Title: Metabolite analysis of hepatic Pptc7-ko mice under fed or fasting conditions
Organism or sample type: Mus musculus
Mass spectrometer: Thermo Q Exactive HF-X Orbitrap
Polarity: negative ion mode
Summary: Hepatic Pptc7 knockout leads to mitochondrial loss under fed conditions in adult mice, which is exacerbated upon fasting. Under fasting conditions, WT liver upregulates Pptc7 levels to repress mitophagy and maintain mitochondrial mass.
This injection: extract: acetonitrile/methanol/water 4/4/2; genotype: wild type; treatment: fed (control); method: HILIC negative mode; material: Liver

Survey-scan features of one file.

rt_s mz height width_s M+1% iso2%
574 251.9984 6.4e5 5 - -
575 230.0162 8.7e5 5 - -
575 216.0984 1.8e6 5 9 -
575 124.0063 1.7e6 2 - -
575 116.0244 1.7e6 12 - -
576 127.0007 1.4e6 3 - -
576 140.9851 7.6e5 4 - -
578 173.0559 1.4e6 5 - -
578 686.1416 1.1e6 4 26 -
578 85.0032 6.8e5 2 - -
578 140.9076 1.4e6 8 - -
578 146.8496 7.4e5 11 - -
579 120.0373 1.2e6 32 - -
579 196.0720 1.8e6 6 11 -
580 370.8684 1.7e6 15 26 -
580 310.9018 2.8e6 13 - -
580 292.8912 2.4e6 16 - -
580 292.9456 1.9e6 19 - -
580 124.0063 1.4e6 4 - -
580 391.9080 1.4e6 19 - -
580 167.9309 1.4e6 20 - -
580 254.9606 8.0e5 45 - -
580 140.9859 7.4e5 5 - -
580 408.0902 7.3e5 4 18 -
582 141.1229 9.4e5 9 - -
582 102.0549 1.2e6 2 - -
582 453.1116 7.5e5 4 19 -
583 124.0063 1.7e6 2 - -
583 79.9563 7.5e5 10 - -
586 99.0077 1.8e6 14 - -
586 123.9010 1.4e6 7 - -
586 112.9870 1.2e6 8 - -
586 111.0077 1.2e6 13 - -
587 84.9501 1.7e6 12 - -
587 112.9845 1.3e6 19 - -
587 196.0584 9.8e5 5 - -
587 140.9075 9.4e5 4 - -
587 527.6808 6.7e5 3 55 -
587 151.0173 3.1e6 4 - -
587 88.0393 2.4e6 3 - -
587 290.9448 2.2e6 10 13 -
587 220.0069 1.9e6 5 - -
587 131.0452 9.6e5 5 - -
588 525.6643 5.3e6 4 48 -
588 129.0183 1.8e6 22 8 -
588 207.0504 1.2e6 5 - -
588 135.9700 9.9e5 21 - -
589 524.6559 2.1e6 3 51 -
589 125.8991 8.1e5 17 - -
589 174.0162 7.2e5 7 - -
589 174.4567 6.2e5 7 - -
589 175.5944 6.1e5 4 - -
589 512.6563 2.4e6 3 44 -
589 116.0706 2.3e6 3 - -
589 351.0566 2.2e6 3 - -
589 123.9010 1.7e6 10 - -
589 113.0234 1.3e6 8 - -
589 311.0616 7.6e5 3 - -
589 258.9858 7.1e5 6 - -
589 140.9849 7.0e5 11 - -
590 88.0393 2.4e6 3 - -
590 84.9501 1.9e6 9 - -
590 184.0581 1.4e6 5 - -
590 511.6479 9.8e5 3 46 -
590 85.0033 7.5e5 22 - -
590 257.0275 6.2e5 6 - -
591 99.0076 1.3e6 2 - -
591 499.6494 2.4e6 3 41 -
592 487.6492 4.9e6 3 45 -
592 498.6408 1.2e6 3 46 -
592 175.1470 5.9e5 6 - -
592 175.1722 3.8e6 5 - -
592 101.0234 2.0e6 9 - -
593 175.0656 2.7e6 6 - -
593 124.0063 2.1e6 6 - -
593 253.0018 1.7e6 6 - -
593 274.9497 9.6e5 7 - -
593 260.0021 9.5e5 7 - -
593 239.0232 8.0e5 7 25 -
593 497.6332 7.2e5 4 75 -
593 79.9563 6.2e5 3 - -
593 234.9908 6.2e5 3 - -
594 485.6334 2.3e6 4 41 -
594 103.0390 2.1e6 10 - -
594 114.9352 1.0e6 20 - -
594 473.6334 2.4e6 3 40 -
594 371.0826 1.7e6 3 12 -
595 259.1296 8.9e5 4 - -
595 217.1074 7.0e5 6 - -
596 472.6256 1.3e6 3 40 -
597 195.2243 8.6e5 6 - -
597 256.0492 7.9e5 7 - -
597 379.0706 7.1e5 3 - -
597 435.0659 1.7e6 4 15 6
598 158.9382 3.0e6 12 - -
598 84.9501 2.4e6 7 - -
598 459.6181 1.9e6 3 42 -
598 177.0396 1.4e6 8 10 -
598 147.0288 9.8e5 13 - -
598 277.0538 8.2e5 7 - -
598 784.1500 5.4e6 4 32 9
598 586.0955 2.6e6 4 22 -
598 391.5710 2.4e6 4 29 -
598 272.8829 2.0e6 7 - -
598 136.8907 1.7e6 4 - -
598 191.0190 1.3e6 10 9 -
598 413.0909 1.3e6 7 16 -
598 236.9526 1.2e6 10 26 -
598 195.9050 1.1e6 7 11 -
598 806.1316 9.8e5 4 25 -
598 294.9759 8.1e5 3 - -
598 230.9963 7.0e5 3 - -
598 391.1091 6.9e5 3 - -
598 446.9933 6.5e5 6 26 -
598 159.0289 6.2e5 3 - -
598 135.8938 5.9e5 4 - -
599 101.0233 1.7e6 3 - -
599 91.0291 1.2e6 17 - -
599 123.9011 1.2e6 6 - -
599 161.9127 1.2e6 6 - -
599 135.9699 9.7e5 8 - -
599 117.9276 8.7e5 8 9 -
599 295.9200 5.8e5 8 - -
600 314.9298 1.8e6 9 - -
600 210.9309 1.4e6 10 - -
600 96.9751 9.6e5 24 - -
600 237.9499 9.1e5 10 - -
600 157.0049 7.2e5 32 - -
601 154.9465 4.6e6 34 - -
601 232.9786 4.4e6 46 - -
601 208.9339 3.5e6 12 - -
601 310.9017 3.0e6 10 - -
601 391.9080 2.9e6 8 22 15
601 292.8912 2.8e6 11 - -
601 173.9567 2.7e6 34 - -
601 174.9538 2.0e6 31 - -
601 370.8683 1.9e6 9 28 21
601 103.0390 1.8e6 4 - -
601 233.9237 1.5e6 12 11 -
601 286.9116 1.4e6 10 - -
601 234.9210 1.1e6 12 - -
601 315.9268 1.1e6 8 - -
601 167.9309 9.7e5 4 - -
601 336.8983 9.5e5 16 26 -
601 187.1080 7.3e5 5 - -
601 311.9013 7.2e5 9 - -
601 469.8851 7.0e5 3 27 19
601 458.6102 6.6e5 3 44 -
601 293.8906 5.9e5 10 - -
601 144.0656 1.3e6 4 - -
602 208.9844 1.8e6 3 - -
602 375.9495 2.9e6 3 16 14
602 241.0114 2.5e6 3 - -
602 303.0324 2.3e6 3 - -
602 151.0117 1.9e6 4 - -
602 366.0795 1.8e6 4 13 9
602 453.9270 1.3e6 3 - -
602 155.0453 1.1e6 12 - -
602 135.9441 9.6e5 5 - -
603 445.6022 1.3e6 3 37 -
603 297.9722 3.6e6 5 - -
603 193.0347 1.2e6 5 - -
603 281.9963 9.8e5 10 - -
603 419.9564 8.4e5 8 - -
603 399.0945 6.1e5 2 - -
604 230.1029 3.4e6 4 13 -
604 165.0396 1.9e6 5 - -
604 320.0653 1.0e6 7 - -
604 299.0244 6.3e5 4 - -
604 228.0873 8.3e5 8 - -
605 181.0281 1.7e6 3 - -
605 124.3462 1.5e6 6 - -
606 123.9336 3.0e6 5 - -
606 187.0023 1.0e6 8 - -
606 123.6682 2.7e6 6 - -
606 124.3445 2.6e6 6 - -
606 466.1231 1.7e6 4 - -
606 196.0278 1.0e6 4 - -
606 286.9775 9.0e5 7 - -
606 93.9714 6.1e5 6 - -
607 150.0220 3.5e6 6 - -
607 123.3708 1.2e6 6 - -
607 223.9321 1.1e6 6 - -
607 80.9557 7.4e5 6 - -
607 124.7165 7.1e5 6 - -
607 874.0952 5.6e6 4 32 29
607 106.9798 3.0e6 5 - -
607 124.4175 2.6e6 3 - -
607 248.7661 2.0e6 3 - -
607 374.0362 1.9e6 3 - -
607 250.0191 1.6e6 3 - -
607 123.3033 1.4e6 3 - -
607 999.1093 1.2e6 4 - -
607 272.9996 1.2e6 7 - -
607 331.1339 1.1e6 5 - -
607 936.6030 9.9e5 4 56 -
607 81.9605 9.9e5 4 - -
607 124.6474 9.9e5 7 - -
607 124.7157 8.2e5 5 - -
607 812.5872 7.3e5 3 - -
